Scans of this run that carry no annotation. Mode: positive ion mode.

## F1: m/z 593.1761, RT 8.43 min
intense (>40%): 207.0652 299.0900 | moderate (10-40%): 300.0929 | faint (<10%): 208.0666 351.1007 369.1121

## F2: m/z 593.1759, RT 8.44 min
intense (>40%): 299.0910 | moderate (10-40%): 207.0645 300.0973

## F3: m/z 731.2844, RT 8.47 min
intense (>40%): 207.0657 | moderate (10-40%): 225.0757 369.1165 | faint (<10%): 137.0597 175.0384 208.0683 327.1654 370.1260

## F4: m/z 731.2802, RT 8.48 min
intense (>40%): 207.0654 | moderate (10-40%): 225.0750 369.1212 | faint (<10%): 137.0579 208.0660 327.1566 370.1183

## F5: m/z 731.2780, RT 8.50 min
intense (>40%): 207.0648 | moderate (10-40%): 208.0638 369.1152 | faint (<10%): 137.0607 225.0768 327.1635 370.1173

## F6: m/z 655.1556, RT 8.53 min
intense (>40%): 147.0456 | moderate (10-40%): 148.0486 207.0727 309.0948 345.0937 347.0770 | faint (<10%): 177.0522 287.0628 291.1088 310.1289 348.0791

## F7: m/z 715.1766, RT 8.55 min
intense (>40%): 207.0660 | moderate (10-40%): 208.0698 347.0747 | faint (<10%): 175.0387 348.0782 351.1016 369.1158

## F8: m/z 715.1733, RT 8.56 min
intense (>40%): 207.0653 | moderate (10-40%): 347.0736 369.1169 | faint (<10%): 175.0352 208.0711 351.1065

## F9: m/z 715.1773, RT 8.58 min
intense (>40%): 207.0649 | moderate (10-40%): 208.0688 347.0775 369.1169 | faint (<10%): 351.1044

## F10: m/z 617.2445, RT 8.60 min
intense (>40%): 207.0642 | moderate (10-40%): 208.0640 369.1158 | faint (<10%): 133.0989 171.1226 231.1412 249.1555 369.1871 370.1206 371.1103 437.1651

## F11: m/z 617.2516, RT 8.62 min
intense (>40%): 207.0647 | moderate (10-40%): 208.0664 369.1158 | faint (<10%): 209.1093 225.0728 231.1365 249.1463 351.1103 370.1137

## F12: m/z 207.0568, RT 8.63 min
intense (>40%): 91.0563 119.0477 147.0444 | moderate (10-40%): 65.0365 89.0373 90.0489 92.0561 132.0215 149.0230 164.0482 179.0666 | faint (<10%): 104.0265 136.0471 148.0488

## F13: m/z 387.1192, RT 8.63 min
intense (>40%): 207.0659 | moderate (10-40%): 175.0400 208.0692 | faint (<10%): 119.0480 147.0443 176.0513 351.1100

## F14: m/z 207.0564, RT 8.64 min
intense (>40%): 91.0540 119.0491 | moderate (10-40%): 65.0401 132.0195 135.0426 147.0442 149.0224 | faint (<10%): 117.0316 118.0419 136.0500 149.0574 164.0484 175.0392 179.0700

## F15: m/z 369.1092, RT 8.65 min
intense (>40%): 175.0381 207.0651 | moderate (10-40%): 119.0550 176.0442 | faint (<10%): 69.0295 81.0334 85.0269 109.0274 146.0773 147.0439 208.0681

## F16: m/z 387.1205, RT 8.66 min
intense (>40%): 207.0648 | moderate (10-40%): 175.0386 208.0682 | faint (<10%): 147.0446

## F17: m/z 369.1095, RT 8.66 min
intense (>40%): 175.0393 207.0650 | moderate (10-40%): 208.0668 | faint (<10%): 69.0317 81.0341 85.0271 109.0315 119.0510 147.0479 176.0450 209.0708

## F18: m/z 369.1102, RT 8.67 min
intense (>40%): 175.0383 207.0652 | moderate (10-40%): 147.0422 208.0714 | faint (<10%): 81.0331 85.0290 109.0262 119.0482 176.0419

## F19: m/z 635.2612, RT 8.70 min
intense (>40%): 207.0649 | moderate (10-40%): 249.1475 369.1156 | faint (<10%): 208.0687 231.1376 370.1220 455.2031

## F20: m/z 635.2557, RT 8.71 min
intense (>40%): 207.0646 | moderate (10-40%): 208.0679 249.1484 369.1171 | faint (<10%): 370.1216 455.2057

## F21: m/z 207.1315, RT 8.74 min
intense (>40%): 91.0545 119.0497 147.0449 | moderate (10-40%): 65.0402 89.0376 95.0859 108.0593 132.0204 134.0307 149.0259 | faint (<10%): 67.0537 76.0295 118.0434 175.0356

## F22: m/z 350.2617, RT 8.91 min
intense (>40%): 146.0820 | moderate (10-40%): 81.0747 83.0979 101.0795 105.0710 107.0817 123.1131 134.0809 153.0931 161.1287 193.1167 207.0621 217.1846 231.1297

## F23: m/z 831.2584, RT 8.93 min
intense (>40%): 207.0663 | moderate (10-40%): 163.0382 181.0453 208.0659 307.0781 333.0942 353.1288 531.1370 | faint (<10%): 325.0824 335.1176 461.1252 575.2186

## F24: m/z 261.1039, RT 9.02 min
intense (>40%): 119.0833 146.0730 | moderate (10-40%): 91.0553 117.0714 118.0757 131.0496 145.0647 149.0602 164.0846 | faint (<10%): 79.0537 97.0292 105.0672 147.0786 163.0800

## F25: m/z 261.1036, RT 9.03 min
intense (>40%): 119.0855 146.0731 | moderate (10-40%): 105.0694 117.0686 118.0775 131.0504 145.0638 147.0773 149.0594 164.0825 | faint (<10%): 91.0554 97.0282 121.0649 197.0965

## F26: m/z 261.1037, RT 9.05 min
intense (>40%): 119.0856 146.0729 | moderate (10-40%): 91.0543 105.0704 117.0702 118.0774 131.0488 145.0651 149.0612 164.0831 | faint (<10%): 97.0278 121.0640 147.0764 169.1025

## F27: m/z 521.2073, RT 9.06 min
intense (>40%): 261.1115 | moderate (10-40%): 164.0829 262.1165 | faint (<10%): 146.0732

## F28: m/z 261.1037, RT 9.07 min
intense (>40%): 119.0855 146.0727 | moderate (10-40%): 91.0543 105.0702 117.0699 118.0776 131.0486 145.0656 147.0779 149.0599 164.0835 | faint (<10%): 97.0282 121.0640 169.1012

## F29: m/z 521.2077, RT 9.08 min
intense (>40%): 261.1114 | moderate (10-40%): 164.0840 262.1146

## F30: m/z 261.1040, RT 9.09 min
intense (>40%): 119.0856 146.0727 | moderate (10-40%): 91.0546 97.0283 105.0699 117.0703 118.0778 131.0495 145.0644 147.0787 149.0603 164.0832 | faint (<10%): 121.0648 169.1009

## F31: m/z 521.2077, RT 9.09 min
intense (>40%): 261.1119 | moderate (10-40%): 164.0835 262.1158 | faint (<10%): 146.0739

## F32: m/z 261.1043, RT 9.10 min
intense (>40%): 119.0853 146.0727 | moderate (10-40%): 91.0546 97.0284 105.0697 117.0699 118.0775 131.0495 145.0650 147.0801 149.0594 164.0828 | faint (<10%): 107.0848 199.1104

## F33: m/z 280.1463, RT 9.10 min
intense (>40%): 97.0286 105.0692 107.0856 119.0854 147.0817 171.1154 199.1125 | moderate (10-40%): 111.0421 151.0744 185.0947 217.1221 227.1105 245.1152 263.1311

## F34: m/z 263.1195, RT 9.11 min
intense (>40%): 97.0284 105.0698 119.0853 146.0722 147.0799 | moderate (10-40%): 91.0544 93.0699 107.0853 111.0444 117.0699 118.0775 133.0648 171.1165 199.1118

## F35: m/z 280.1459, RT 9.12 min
intense (>40%): 97.0279 105.0701 107.0855 119.0858 147.0794 151.0745 199.1133 245.1171 | moderate (10-40%): 111.0433 135.0804 143.0834 171.1190 217.1234 227.1042

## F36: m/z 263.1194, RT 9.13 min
intense (>40%): 97.0283 105.0699 119.0855 146.0726 147.0801 199.1111 | moderate (10-40%): 91.0539 93.0696 107.0852 111.0443 133.0653 135.0807 143.0854 171.1167

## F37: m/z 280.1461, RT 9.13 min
intense (>40%): 97.0289 105.0705 107.0852 111.0435 119.0857 147.0809 171.1174 199.1118 245.1197 | moderate (10-40%): 133.0646 135.0793 151.0758 217.1227 227.1059

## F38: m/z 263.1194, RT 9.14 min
intense (>40%): 97.0282 105.0698 119.0855 147.0805 199.1118 | moderate (10-40%): 91.0542 107.0854 111.0439 123.0814 133.0649 135.0809 143.0859 146.0726 171.1166

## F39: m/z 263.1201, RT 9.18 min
intense (>40%): 97.0284 105.0699 119.0859 147.0809 199.1116 | moderate (10-40%): 91.0539 93.0698 107.0855 111.0438 123.0807 133.0650 135.0810 143.0854 171.1167

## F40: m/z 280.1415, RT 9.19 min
intense (>40%): 97.0288 105.0700 107.0862 111.0451 119.0870 147.0822 171.1178 199.1120 217.1219 245.1162 | moderate (10-40%): 93.0697 133.0648 151.0744 227.1106

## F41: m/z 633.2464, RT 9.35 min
intense (>40%): 207.0651 | moderate (10-40%): 95.0491 208.0707 247.1313 369.1186 | faint (<10%): 175.0384 248.1362

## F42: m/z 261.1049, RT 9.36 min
intense (>40%): 91.0534 97.0286 105.0699 117.0699 119.0858 146.0738 147.0814 169.0990 | moderate (10-40%): 79.0541 93.0689 118.0786 135.0801 143.0850 145.0667

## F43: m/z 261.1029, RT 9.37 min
intense (>40%): 91.0555 97.0280 105.0698 117.0697 118.0771 119.0864 145.0650 146.0738 169.0998 | moderate (10-40%): 107.0873 121.0646 135.0826 141.0704 147.0802

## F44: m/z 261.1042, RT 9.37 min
intense (>40%): 91.0532 97.0292 105.0694 117.0696 119.0858 145.0633 146.0728 169.1026 | moderate (10-40%): 79.0543 107.0863 118.0775 135.0809 147.0801 164.0830

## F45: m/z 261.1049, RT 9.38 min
intense (>40%): 91.0542 97.0283 105.0709 117.0714 118.0768 119.0852 145.0635 146.0728 169.1036 | moderate (10-40%): 79.0540 107.0863 135.0812 147.0791 154.0766

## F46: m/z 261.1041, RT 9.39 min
intense (>40%): 91.0542 97.0286 105.0708 117.0708 118.0762 119.0856 146.0723 169.1008 | moderate (10-40%): 93.0691 121.0645 135.0784 145.0655 147.0791 197.0940

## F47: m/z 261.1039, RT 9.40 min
intense (>40%): 91.0541 97.0280 105.0704 107.0843 117.0700 119.0858 145.0653 146.0722 169.1019 | moderate (10-40%): 79.0537 111.0442 118.0768 147.0796 156.0946

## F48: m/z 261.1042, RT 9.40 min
intense (>40%): 97.0285 105.0712 117.0702 119.0848 145.0651 146.0719 169.0999 | moderate (10-40%): 91.0543 93.0701 107.0846 118.0767 143.0861 147.0786 197.0965

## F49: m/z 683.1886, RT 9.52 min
intense (>40%): 315.0846 | moderate (10-40%): 207.0658 316.0886 | faint (<10%): 208.0678 422.1502 422.6569 534.2100 683.1850

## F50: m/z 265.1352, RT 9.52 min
intense (>40%): 91.0543 93.0701 95.0855 99.0444 105.0698 119.0858 131.0855 143.0855 145.1012 201.1273 | moderate (10-40%): 71.0487 121.1008 173.0983 173.1305

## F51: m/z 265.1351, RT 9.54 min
intense (>40%): 93.0700 95.0855 105.0699 119.0854 121.1007 131.0852 143.0855 145.1010 173.0966 173.1309 201.1277 | moderate (10-40%): 91.0542 123.0810 151.0760

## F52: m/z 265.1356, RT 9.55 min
intense (>40%): 93.0697 95.0850 105.0700 119.0852 121.1014 123.0809 131.0855 145.1013 173.0963 173.1307 201.1272 | moderate (10-40%): 81.0699 91.0542 151.0760

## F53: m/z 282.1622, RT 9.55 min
intense (>40%): 95.0844 173.1308 201.1260 219.1377 247.1318 | moderate (10-40%): 81.0709 93.0708 105.0707 119.0852 121.0993 145.1010 151.0769 173.0965 202.1283

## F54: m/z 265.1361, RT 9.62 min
intense (>40%): 93.0700 95.0857 105.0700 119.0860 121.1013 123.0808 131.0859 145.1010 151.0752 173.0969 173.1321 201.1280 | moderate (10-40%): 81.0695 107.0861

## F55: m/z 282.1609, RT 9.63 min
intense (>40%): 95.0845 105.0699 131.0866 145.0995 151.0756 173.0955 173.1320 201.1262 219.1378 247.1320 | moderate (10-40%): 99.0445 107.0840 119.0865 229.1194

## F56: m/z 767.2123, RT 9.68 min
intense (>40%): 207.0685 | moderate (10-40%): 163.0383 208.0760 277.0761 | faint (<10%): 128.0889 175.0429 207.1290 295.1525 337.0929

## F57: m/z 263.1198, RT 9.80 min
intense (>40%): 91.0542 93.0698 95.0865 105.0696 119.0852 121.0993 131.0864 133.1007 143.0866 145.0985 201.1274 | moderate (10-40%): 151.0775 171.1128 173.0950

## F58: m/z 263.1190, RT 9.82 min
intense (>40%): 93.0712 95.0847 105.0699 131.0858 143.0852 145.0993 | moderate (10-40%): 81.0700 91.0555 99.0430 117.0682 119.0858 133.0673 133.1020 189.0871

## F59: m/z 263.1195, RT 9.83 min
intense (>40%): 105.0713 131.0848 143.0876 145.1007 | moderate (10-40%): 79.0528 91.0544 93.0699 95.0854 117.0697 119.0865 129.0693 133.0996 171.1129 201.1260

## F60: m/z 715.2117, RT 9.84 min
intense (>40%): 207.0644 249.1467 | moderate (10-40%): 208.0681 455.2188 | faint (<10%): 83.0472 95.0526 231.1419 250.1487 255.1797 369.1203 369.1905 387.1349 456.2220

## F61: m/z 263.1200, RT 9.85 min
intense (>40%): 105.0690 131.0842 143.0859 145.1011 | moderate (10-40%): 79.0537 91.0528 93.0699 95.0848 117.0704 119.0856 129.0684 133.1004 171.1167 189.0900

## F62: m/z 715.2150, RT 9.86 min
intense (>40%): 207.0661 249.1484 | moderate (10-40%): 231.1385 455.2036 | faint (<10%): 167.1042 208.0665 232.1423 250.1541 369.1127

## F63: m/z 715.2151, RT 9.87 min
intense (>40%): 207.0649 249.1480 | moderate (10-40%): 208.0677 | faint (<10%): 83.0486 231.1391 250.1492 369.1129 455.2021 456.2176

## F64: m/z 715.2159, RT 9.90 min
intense (>40%): 207.0657 | moderate (10-40%): 208.0679 249.1484 455.2038 | faint (<10%): 231.1379 250.1526 251.1560 369.1233 387.1310 456.2149

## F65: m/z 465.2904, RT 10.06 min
intense (>40%): 133.1005 215.1430 233.1535 | moderate (10-40%): 95.0843 105.0696 107.0840 109.1014 119.0858 135.1163 147.1161 151.0770 173.0956 177.0922 187.1496

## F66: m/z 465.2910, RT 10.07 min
intense (>40%): 133.1019 177.0903 215.1420 233.1526 | moderate (10-40%): 81.0692 95.0859 105.0693 109.1020 135.1173 145.0998 147.1164 151.0748 173.0975 187.1482

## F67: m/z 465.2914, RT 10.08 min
intense (>40%): 215.1427 233.1531 | moderate (10-40%): 81.0698 95.0846 105.0707 109.1011 119.0860 133.1016 135.1173 147.1171 151.0755 173.1326 177.0909 187.1475

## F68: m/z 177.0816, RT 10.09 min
intense (>40%): 91.0545 105.0698 | moderate (10-40%): 79.0518 115.0557 116.0612 117.0665 129.0711 131.0877 159.0808 | faint (<10%): 89.0365 93.0711 103.0599 121.0975 132.0909

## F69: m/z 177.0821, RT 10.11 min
intense (>40%): 91.0545 105.0689 131.0860 159.0800 | moderate (10-40%): 93.0709 115.0528 116.0609 117.0714 129.0698 | faint (<10%): 77.0378 79.0530 92.0572 106.0704 132.0881

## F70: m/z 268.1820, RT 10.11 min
intense (>40%): 81.0700 95.0856 105.0693 107.0853 109.1021 135.1171 145.0999 173.0965 215.1406 | moderate (10-40%): 79.0535 93.0694 123.0814 133.1025 159.0811

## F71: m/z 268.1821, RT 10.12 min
intense (>40%): 81.0701 93.0694 95.0853 105.0698 107.0850 109.1025 131.0870 133.1010 135.1169 145.1008 173.0956 215.1432 | moderate (10-40%): 79.0524 111.0441

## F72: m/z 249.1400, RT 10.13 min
intense (>40%): 81.0693 85.0644 119.0855 | moderate (10-40%): 67.0538 77.0379 79.0541 91.0546 93.0703 95.0488 105.0341 105.0701 123.0435 131.0857 165.0912

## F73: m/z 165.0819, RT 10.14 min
intense (>40%): 79.0535 91.0542 119.0850 | moderate (10-40%): 65.0368 67.0552 77.0375 81.0698 93.0710 104.0632 105.0362 105.0710 107.0490 115.0558 117.0707

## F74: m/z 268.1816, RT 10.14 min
intense (>40%): 81.0693 95.0861 105.0701 107.0858 109.1005 131.0838 133.1015 135.1157 145.1003 173.0957 215.1424 | moderate (10-40%): 93.0710 123.0808 159.0819

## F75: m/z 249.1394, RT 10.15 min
intense (>40%): 85.0644 119.0855 | moderate (10-40%): 79.0528 81.0698 91.0542 93.0692 105.0332 105.0688 147.0807 165.0907 | faint (<10%): 67.0544 95.0495 120.0902 143.0845

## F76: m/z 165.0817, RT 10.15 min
intense (>40%): 79.0529 91.0544 119.0856 | moderate (10-40%): 77.0391 81.0699 103.0527 104.0623 105.0696 117.0687 | faint (<10%): 65.0391 80.0602 93.0667 95.0477 132.0578

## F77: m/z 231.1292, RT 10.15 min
intense (>40%): 67.0543 79.0541 81.0694 91.0540 93.0698 95.0853 105.0697 107.0856 109.1002 119.0842 131.0858 145.1017 | moderate (10-40%): 135.1174 173.0974

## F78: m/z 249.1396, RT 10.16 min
intense (>40%): 85.0644 119.0856 | moderate (10-40%): 91.0542 147.0810 165.0910 | faint (<10%): 67.0535 79.0537 81.0692 93.0702 105.0338 105.0698 117.0708 120.0892 123.0436

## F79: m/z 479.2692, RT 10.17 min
intense (>40%): 165.0914 | moderate (10-40%): 85.0644 119.0856 231.1364 249.1482 | faint (<10%): 81.0687 147.0795 166.0945 189.0921 232.1417

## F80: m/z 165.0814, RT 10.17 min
intense (>40%): 91.0539 119.0855 | moderate (10-40%): 67.0543 77.0383 79.0539 81.0697 103.0547 104.0623 105.0688 117.0702 | faint (<10%): 65.0379 93.0694 115.0548 132.0576

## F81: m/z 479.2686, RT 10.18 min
intense (>40%): 165.0907 | moderate (10-40%): 85.0647 231.1368 249.1475 | faint (<10%): 119.0848 166.0949 189.0921 232.1409

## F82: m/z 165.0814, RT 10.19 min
intense (>40%): 91.0543 119.0857 | moderate (10-40%): 77.0381 79.0539 81.0691 93.0706 103.0538 104.0621 105.0694 117.0693 | faint (<10%): 65.0375 67.0539 80.0610 115.0539

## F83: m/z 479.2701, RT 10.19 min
intense (>40%): 165.0906 | moderate (10-40%): 85.0641 231.1378 249.1474 | faint (<10%): 119.0850 147.0818 166.0948 189.0908 232.1405

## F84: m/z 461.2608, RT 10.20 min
intense (>40%): 231.1380 | moderate (10-40%): 81.0696 123.0452 145.0969 185.1321 232.1408 | faint (<10%): 91.0511 93.0666 107.0827 109.0998 111.0427 131.0819 143.0837 189.0908

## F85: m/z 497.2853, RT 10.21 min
intense (>40%): 165.0913 | moderate (10-40%): 85.0650 119.0855 166.0944 231.1372 249.1483 | faint (<10%): 147.0797 250.1511

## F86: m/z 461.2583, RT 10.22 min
intense (>40%): 231.1386 | moderate (10-40%): 81.0687 123.0411 185.1322 232.1433 | faint (<10%): 105.0368 107.0847 109.1017 145.1017 147.0837 147.1785 171.1280 215.1370 233.1446

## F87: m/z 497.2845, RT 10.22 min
intense (>40%): 165.0911 | moderate (10-40%): 85.0652 231.1374 249.1485 | faint (<10%): 119.0853 147.0805 166.0949 250.1513

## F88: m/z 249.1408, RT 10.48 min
intense (>40%): 85.0645 119.0858 | moderate (10-40%): 81.0699 91.0541 93.0685 147.0809 165.0906 | faint (<10%): 79.0539 83.0487 86.0661 105.0329 105.0692 117.0650 120.0890

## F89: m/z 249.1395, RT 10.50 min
intense (>40%): 85.0647 119.0855 | moderate (10-40%): 91.0535 147.0816 165.0895 | faint (<10%): 67.0549 79.0546 81.0706 83.0472 86.0683 93.0701 105.0679 117.0696 120.0890

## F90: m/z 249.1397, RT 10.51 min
intense (>40%): 85.0643 119.0854 | moderate (10-40%): 91.0536 120.0866 147.0804 165.0919 | faint (<10%): 67.0555 79.0545 81.0700 83.0500 86.0682 93.0702 95.0518 105.0693

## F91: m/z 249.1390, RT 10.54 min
intense (>40%): 85.0642 119.0843 | moderate (10-40%): 91.0541 93.0689 120.0860 147.0824 165.0889 | faint (<10%): 67.0527 79.0539 81.0703 83.0486 86.0664 105.0689 117.0682

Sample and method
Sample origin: Eremophila humilis
MS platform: micrOTOF-Q II
Study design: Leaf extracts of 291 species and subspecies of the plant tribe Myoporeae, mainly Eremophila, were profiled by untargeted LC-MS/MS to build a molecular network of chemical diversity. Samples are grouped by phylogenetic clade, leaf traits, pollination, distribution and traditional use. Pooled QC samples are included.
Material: leaf extract
Phylogenetic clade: h10
Setting: eremean
Study: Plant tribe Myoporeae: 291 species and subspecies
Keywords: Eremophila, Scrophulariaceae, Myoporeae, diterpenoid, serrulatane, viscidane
